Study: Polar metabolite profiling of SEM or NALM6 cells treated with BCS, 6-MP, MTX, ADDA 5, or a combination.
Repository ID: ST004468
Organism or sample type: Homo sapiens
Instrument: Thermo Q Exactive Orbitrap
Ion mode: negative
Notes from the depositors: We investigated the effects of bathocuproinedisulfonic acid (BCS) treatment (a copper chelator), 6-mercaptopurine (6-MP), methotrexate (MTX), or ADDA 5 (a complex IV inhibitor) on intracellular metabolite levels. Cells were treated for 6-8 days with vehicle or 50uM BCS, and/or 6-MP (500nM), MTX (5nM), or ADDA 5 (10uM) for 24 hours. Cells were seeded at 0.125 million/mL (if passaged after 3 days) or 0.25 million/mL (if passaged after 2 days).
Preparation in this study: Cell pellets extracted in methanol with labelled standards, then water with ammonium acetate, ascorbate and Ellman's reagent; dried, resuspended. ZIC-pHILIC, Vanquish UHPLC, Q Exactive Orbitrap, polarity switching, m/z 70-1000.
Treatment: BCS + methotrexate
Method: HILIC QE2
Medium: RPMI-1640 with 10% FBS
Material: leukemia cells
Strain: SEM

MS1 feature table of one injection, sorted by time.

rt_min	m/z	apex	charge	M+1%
4.09	291.950	8.7e5	-	-
4.09	290.957	6.8e5	-	-
4.11	307.124	1.2e6	-	-
4.11	153.990	2.2e6	-	-
4.11	154.995	1.9e6	-	-
4.11	139.965	1.3e6	-	-
4.11	230.996	9.8e5	-	-
4.13	394.763	2.1e6	-	-
4.14	176.985	2.0e6	-	-
4.14	127.973	1.5e6	-	-
4.14	260.091	1.1e6	-	-
4.14	178.052	9.7e5	-	-
4.14	416.948	6.1e5	-	-
4.16	151.995	1.8e6	-	-
4.16	258.020	1.5e6	-	-
4.18	341.100	1.0e6	-	-
4.19	258.027	1.6e6	-	-
4.19	246.969	1.3e6	-	-
4.21	310.986	3.9e5	-	-
4.21	229.975	1.9e6	-	-
4.21	257.951	1.8e6	-	-
4.21	259.963	1.7e6	-	-
4.21	395.015	1.4e6	-	-
4.21	302.966	1.1e6	-	-
4.21	289.983	9.7e5	-	-
4.24	257.943	1.1e6	-	-
4.25	395.008	1.5e6	-	-
4.26	147.016	1.5e6	-	-
4.26	227.011	1.3e6	-	-
4.26	260.089	1.2e6	-	-
4.26	263.992	1.1e6	-	-
4.28	155.977	2.1e6	-	-
4.28	108.005	2.1e6	-	-
4.28	263.972	1.2e6	-	-
4.28	275.013	1.1e6	-	-
4.28	230.975	6.5e5	-	-
4.31	233.978	2.1e6	-	-
4.31	140.992	1.9e6	-	-
4.31	259.966	1.4e6	-	-
4.31	395.023	1.3e6	-	-
4.33	176.985	2.3e6	-	-
4.33	257.948	2.0e6	-	-
4.33	306.841	2.0e6	-	-
4.33	154.998	2.0e6	-	-
4.33	257.936	1.8e6	-	-
4.33	139.030	1.6e6	-	-
4.33	260.094	1.2e6	-	-
4.36	173.027	1.8e6	-	-
4.37	231.997	4.5e5	-	-
4.38	229.975	2.2e6	-	-
4.38	114.970	2.0e6	-	-
4.38	258.030	1.8e6	-	-
4.38	823.916	1.8e6	-	-
4.40	227.011	1.5e6	-	-
4.40	258.875	1.4e6	-	-
4.43	310.985	1.5e6	-	-
4.43	259.874	1.4e6	-	-
4.43	321.985	1.3e6	-	-
4.43	227.012	1.2e6	-	-
4.45	394.916	1.1e6	-	-
4.45	263.972	1.1e6	-	-
4.45	147.016	1.8e6	-	-
4.45	309.993	1.4e6	-	-
4.45	302.966	1.4e6	-	-
4.45	167.989	1.3e6	-	-
4.45	302.015	1.2e6	-	-
4.45	396.180	8.8e5	-	-
4.47	259.963	1.5e6	-	-
4.48	261.990	2.0e6	-	-
4.48	139.031	1.8e6	-	-
4.48	108.005	1.7e6	-	-
4.48	259.872	1.5e6	-	-
4.48	154.049	1.0e6	-	-
4.50	230.996	2.0e6	-	-
4.50	155.977	1.8e6	-	-
4.50	88.107	1.6e6	-	-
4.52	262.977	1.4e6	-	-
4.52	231.996	1.2e6	-	-
4.55	306.845	2.0e6	-	-
4.55	259.966	1.9e6	-	-
4.55	246.969	1.5e6	-	-
4.57	154.005	2.1e6	-	-
4.57	138.944	1.9e6	-	-
4.57	151.995	1.8e6	-	-
4.57	289.983	1.7e6	-	-
4.57	178.988	1.6e6	-	-
4.62	155.977	2.0e6	-	-
4.62	309.993	1.8e6	-	-
4.62	202.014	1.5e6	-	-
4.62	197.007	1.4e6	-	-
4.62	382.947	1.3e6	-	-
4.62	395.761	1.1e6	-	-
4.64	257.951	2.2e6	-	-
4.64	258.021	2.0e6	-	-
4.64	307.009	1.2e6	-	-
4.66	395.016	1.5e6	-	-
4.67	286.971	1.9e6	-	-
4.67	88.106	1.8e6	-	-
4.69	262.977	1.4e6	-	-
4.72	175.977	1.7e6	-	-
4.72	395.022	1.5e6	-	-
4.74	288.974	1.2e6	-	-
4.74	230.004	1.2e6	-	-
4.76	214.010	1.8e6	-	-
4.76	289.983	1.4e6	-	-
4.79	307.129	2.3e6	-	-
4.79	108.005	1.9e6	-	-
4.81	173.027	2.1e6	-	-
4.81	140.052	1.9e6	-	-
4.81	88.106	1.5e6	-	-
4.83	261.221	1.0e6	-	-
4.86	395.016	2.1e6	-	-
4.86	260.095	1.7e6	-	-
4.86	78.906	1.5e6	-	-
4.86	260.090	1.4e6	-	-
4.88	244.007	1.9e6	-	-
4.88	88.106	1.9e6	-	-
4.88	139.031	1.9e6	-	-
4.88	263.972	1.5e6	-	-
4.88	259.964	1.4e6	-	-
4.88	321.985	1.1e6	-	-
4.90	307.009	1.5e6	-	-
4.91	259.096	1.9e6	-	-
4.91	395.762	1.2e6	-	-
4.93	289.983	1.3e6	-	-
4.95	272.002	1.6e6	-	-
4.96	310.986	1.4e6	-	-
5.01	275.013	1.5e6	-	-
5.01	259.966	1.4e6	-	-
5.02	257.951	1.7e6	-	-
5.03	259.960	1.5e6	-	-
5.05	288.974	1.2e6	-	-
5.05	154.005	2.2e6	-	-
5.05	247.978	2.2e6	-	-
5.05	273.985	1.3e6	-	-
5.08	306.962	2.3e6	-	-
5.10	229.975	2.1e6	-	-
5.13	138.970	1.9e6	-	-
5.13	258.020	1.6e6	-	-
5.15	258.008	2.3e6	-	-
5.15	139.031	1.8e6	-	-
5.15	259.966	1.3e6	-	-
5.17	257.951	1.6e6	-	-
5.17	275.012	1.8e6	-	-
5.17	242.005	1.7e6	-	-
5.20	307.009	2.0e6	-	-
5.20	108.005	1.7e6	-	-
5.20	262.978	1.5e6	-	-
5.20	259.873	1.5e6	-	-
5.20	274.000	1.3e6	-	-
5.20	78.906	1.3e6	-	-
5.20	396.181	1.3e6	-	-
5.22	395.016	2.3e6	-	-
5.22	258.185	6.0e5	-	-
5.22	246.969	2.0e6	-	-
5.22	394.884	1.5e6	-	-
5.22	260.097	1.4e6	-	-
5.25	229.999	2.1e6	-	-
5.25	257.939	1.9e6	-	-
5.27	261.221	9.1e5	-	-
5.27	184.962	2.3e6	-	-
5.27	153.947	1.9e6	-	-
5.27	88.107	1.6e6	-	-
5.29	189.980	2.2e6	-	-
5.29	263.972	1.2e6	-	-
5.29	395.761	1.2e6	-	-
5.32	88.106	2.1e6	-	-
5.32	259.868	1.5e6	-	-
5.34	258.023	2.2e6	-	-
5.34	258.028	1.6e6	-	-
5.34	231.998	1.5e6	-	-
5.37	262.983	2.0e6	-	-
5.37	154.049	1.7e6	-	-
5.39	273.984	7.3e5	-	-
5.42	88.107	2.3e6	-	-
5.42	257.951	1.9e6	-	-
5.42	259.966	1.9e6	-	-
5.42	263.992	1.7e6	-	-
5.42	258.016	1.5e6	-	-
5.44	257.943	2.0e6	-	-
5.44	259.874	1.3e6	-	-
5.44	396.178	1.2e6	-	-
5.46	88.106	2.2e6	-	-
5.48	394.901	9.7e5	-	-
5.49	153.948	1.4e6	-	-
5.51	139.031	2.2e6	-	-
5.51	263.992	1.6e6	-	-
5.51	167.989	1.5e6	-	-
5.51	275.012	1.4e6	-	-
5.54	230.996	2.1e6	-	-
5.54	273.986	1.3e6	-	-
5.55	229.975	7.4e5	-	-
5.56	395.762	1.5e6	-	-
5.56	260.090	1.3e6	-	-
5.61	76.748	2.2e6	-	-
5.61	154.049	1.8e6	-	-
5.61	261.221	1.1e6	-	-
5.63	229.999	2.3e6	-	-
5.68	244.007	1.8e6	-	-
5.68	78.906	1.6e6	-	-
5.70	260.094	1.5e6	-	-
5.73	184.962	1.6e6	-	-
5.73	289.983	1.6e6	-	-
5.75	259.963	1.7e6	-	-
5.78	257.935	1.9e6	-	-
5.78	288.975	1.8e6	-	-
5.80	262.982	1.9e6	-	-
5.80	307.009	1.5e6	-	-
5.80	259.966	1.8e6	-	-
5.80	148.995	1.7e6	-	-
5.80	259.872	1.4e6	-	-
5.80	154.048	1.3e6	-	-
5.80	263.972	1.1e6	-	-
5.83	306.957	1.7e6	-	-
5.84	381.982	1.2e6	-	-
5.85	258.027	1.6e6	-	-
5.85	246.969	1.1e6	-	-
5.87	229.975	2.2e6	-	-
5.87	436.046	1.7e6	-	-
5.87	291.975	1.4e6	-	-
5.87	173.027	1.2e6	-	-
5.90	257.868	2.3e6	-	-
5.90	233.977	2.2e6	-	-
5.90	173.008	2.0e6	-	-
5.90	307.131	1.9e6	-	-
5.90	306.962	1.6e6	-	-
5.90	257.940	1.5e6	-	-
5.90	309.993	1.2e6	-	-
5.90	140.052	1.1e6	-	-
5.90	260.097	9.4e5	-	-
5.92	382.966	2.3e6	-	-
5.92	155.978	8.7e5	-	-
5.92	227.012	7.6e5	-	-
5.92	395.762	6.6e5	-	-
5.94	339.084	1.4e6	-	-
5.95	333.043	2.0e6	-	-
5.95	274.000	1.8e6	-	-
5.95	80.965	1.4e6	-	-
5.95	307.009	1.2e6	-	-
5.95	255.233	1.1e6	-	-
5.96	394.750	1.2e6	-	-
5.96	230.009	1.1e6	-	-
5.97	379.979	1.5e6	-	-
5.97	226.010	1.4e6	-	-
5.97	364.062	5.8e5	-	-
5.97	260.000	3.7e5	-	-
5.99	273.984	2.9e5	-	-
5.99	594.979	1.8e6	1	33
5.99	94.981	1.6e6	-	-
5.99	183.989	1.1e6	-	-
5.99	270.043	1.0e6	-	-
5.99	593.983	7.8e5	-	-
5.99	394.885	5.5e5	-	-
5.99	337.013	3.6e5	-	-
6.02	99.009	1.9e6	-	-
6.02	183.001	1.3e6	-	-
6.02	395.015	7.6e5	-	-
6.02	184.962	6.7e5	-	-
6.02	87.996	6.4e5	-	-
6.02	245.031	5.9e5	-	-
6.02	125.004	5.2e5	-	-
6.02	153.948	5.1e5	-	-
6.02	293.176	4.5e5	-	-
6.04	246.006	9.4e5	-	-
6.04	151.995	9.2e5	-	-
6.04	214.010	7.2e5	-	-
6.04	378.970	6.6e5	-	-
6.04	170.021	6.1e5	-	-
6.04	82.996	5.2e5	-	-
6.04	258.024	5.1e5	-	-
6.04	321.985	4.4e5	-	-
6.06	443.095	4.5e5	-	-
6.07	258.090	1.8e6	-	-
6.07	416.948	8.3e5	-	-
6.07	395.023	7.5e5	-	-
6.07	307.126	5.4e5	-	-
6.07	258.012	4.4e5	-	-
6.07	288.918	3.9e5	-	-
6.07	396.175	3.7e5	-	-
6.07	262.982	3.2e5	-	-
6.07	399.960	3.0e5	-	-
6.07	260.095	2.3e5	-	-
6.09	394.765	9.5e5	-	-
6.09	106.997	1.8e6	-	-
6.09	126.987	1.4e6	-	-
6.09	257.876	9.1e5	-	-
6.09	394.916	6.0e5	-	-
6.09	199.992	5.9e5	-	-
6.09	258.999	5.5e5	-	-
6.09	353.008	5.1e5	-	-
6.09	141.021	4.4e5	-	-
6.11	625.952	8.2e5	-	-
6.11	277.944	6.3e5	-	-
6.11	306.842	5.9e5	-	-
6.11	458.904	3.3e5	-	-
6.11	776.963	8.6e5	-	-
6.11	258.004	8.2e5	-	-
6.11	207.983	6.2e5	-	-
6.11	286.920	6.0e5	-	-
6.11	369.002	4.6e5	-	-
6.11	168.047	4.0e5	-	-
6.11	372.958	3.4e5	-	-
6.13	381.990	5.2e5	-	-
6.14	395.168	1.3e6	-	-
6.14	177.042	5.3e5	-	-
6.14	153.947	3.6e5	-	-
6.14	259.963	3.3e5	-	-
6.14	144.032	3.0e5	-	-
6.16	395.181	1.0e6	-	-
6.16	152.986	6.1e5	-	-
6.16	373.022	5.0e5	-	-
6.16	164.019	4.6e5	-	-
6.16	271.035	3.9e5	-	-
6.16	154.982	3.8e5	-	-
6.16	275.041	2.5e5	-	-
6.16	256.237	2.0e5	-	-
6.18	394.752	1.5e6	-	-
6.19	189.980	4.1e5	-	-
6.19	154.049	3.6e5	-	-
6.19	245.972	2.9e5	-	-
6.19	261.974	2.4e5	-	-
6.21	368.010	5.2e5	-	-
6.21	395.174	1.5e6	-	-
6.21	426.938	1.1e6	-	-
6.21	365.037	7.1e5	-	-
6.21	214.120	6.4e5	-	-
6.21	212.057	6.0e5	-	-
6.21	87.996	5.5e5	-	-
6.21	210.984	3.3e5	-	-
6.21	228.019	3.3e5	-	-
6.21	350.992	3.2e5	-	-
6.21	84.332	3.0e5	-	-
6.21	289.983	2.9e5	-	-
6.21	88.106	2.7e5	-	-
6.23	395.941	4.1e5	-	-
6.24	115.005	8.8e5	-	-
6.24	229.084	7.8e5	-	-
6.24	257.873	7.7e5	-	-
6.24	258.094	7.1e5	-	-
6.24	127.005	6.8e5	-	-
6.24	154.997	4.1e5	-	-
6.24	152.037	3.8e5	-	-
6.24	307.131	3.4e5	-	-
6.24	125.004	3.1e5	-	-
6.24	161.037	2.9e5	-	-
6.26	394.758	1.3e6	1	18
6.26	107.992	8.8e5	-	-
6.26	208.987	8.6e5	-	-
6.26	203.083	6.8e5	-	-
6.26	112.014	6.5e5	-	-
6.26	352.016	5.2e5	-	-
6.26	75.009	4.5e5	-	-
6.26	148.045	4.2e5	-	-
6.26	394.915	4.1e5	-	-
6.26	258.088	3.8e5	-	-
6.26	289.038	3.7e5	-	-
6.26	258.004	3.7e5	-	-
6.26	202.988	3.6e5	-	-
6.26	84.332	3.3e5	-	-
6.26	395.023	2.9e5	-	-
6.26	110.026	2.8e5	-	-
6.26	584.978	2.8e5	-	-
6.26	365.055	2.7e5	-	-
6.26	287.004	2.3e5	-	-
6.26	284.268	2.2e5	-	-
6.26	608.976	1.9e5	-	-
6.26	259.998	1.6e5	-	-
6.28	71.014	1.8e6	-	-
6.28	165.042	1.5e6	-	-
6.28	192.024	9.7e5	-	-
6.28	201.089	5.0e5	-	-
6.28	168.014	4.8e5	-	-
6.28	134.008	3.9e5	-	-
6.28	199.019	3.3e5	-	-
6.28	458.903	3.0e5	-	-
6.28	394.885	2.9e5	-	-
6.28	396.934	2.5e5	-	-
6.28	175.014	2.1e5	-	-
6.28	274.057	1.6e5	-	-
6.28	245.039	1.6e5	-	-
6.28	426.954	1.5e5	-	-
6.31	124.990	9.0e5	-	-
6.31	364.052	7.2e5	-	-
6.31	348.029	5.6e5	-	-
6.31	199.023	4.1e5	-	-
6.31	306.846	3.6e5	-	-
6.31	407.028	2.7e5	-	-
6.31	248.002	1.9e5	-	-
6.31	626.954	1.8e5	-	-
6.31	457.056	1.8e5	-	-
6.33	226.997	1.5e6	1	15
6.33	390.037	1.7e6	-	-
6.33	154.059	7.5e5	-	-
6.33	122.026	4.1e5	-	-
6.33	123.010	4.0e5	-	-
6.33	278.013	2.8e5	-	-
6.33	233.155	2.6e5	-	-
6.33	225.998	2.1e5	-	-
6.33	281.078	2.0e5	-	-
6.33	288.975	2.0e5	-	-
